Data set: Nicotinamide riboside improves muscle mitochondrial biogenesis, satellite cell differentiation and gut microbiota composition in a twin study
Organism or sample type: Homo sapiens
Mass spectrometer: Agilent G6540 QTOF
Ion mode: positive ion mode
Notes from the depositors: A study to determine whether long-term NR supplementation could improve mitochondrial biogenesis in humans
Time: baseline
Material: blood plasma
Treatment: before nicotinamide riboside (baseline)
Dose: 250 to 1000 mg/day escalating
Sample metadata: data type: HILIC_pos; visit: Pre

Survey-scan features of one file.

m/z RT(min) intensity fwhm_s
974.813 4.73 4.8e3 10
282.121 4.74 4.5e3 4
838.839 4.75 6.0e3 12
1042.801 4.75 4.3e3 10
105.042 4.76 3.9e3 10
470.217 4.77 9.4e3 3
1110.787 4.77 4.0e3 10
1178.774 4.77 3.5e3 10
1382.737 4.78 2.8e3 9
1246.761 4.79 3.3e3 10
1450.724 4.79 2.8e3 10
1314.749 4.80 3.0e3 10
146.980 4.88 2.4e3 14
150.059 4.89 1.0e4 2
182.079 4.89 5.8e3 3
160.097 4.90 1.7e4 3
144.982 4.96 5.0e3 14
203.139 4.96 4.7e3 3
213.000 5.04 8.3e3 3
761.049 5.04 3.1e3 3
593.020 5.04 2.6e3 3
259.005 5.04 2.2e3 3
403.010 5.05 6.0e3 3
456.202 5.05 2.9e3 2
783.030 5.05 2.6e3 3
118.086 5.12 1.7e5 3
72.081 5.12 4.2e4 2
148.097 5.12 2.2e3 3
162.113 5.13 2.6e6 4
184.095 5.13 1.1e4 4
323.217 5.13 2.5e3 2
116.071 5.14 6.3e5 3
70.065 5.14 5.9e4 3
160.035 5.14 1.6e4 2
138.052 5.14 1.0e4 3
296.010 5.14 3.6e3 2
158.964 5.14 3.2e3 6
297.080 5.14 2.2e3 2
430.162 5.16 2.2e3 5
130.086 5.22 5.0e3 3
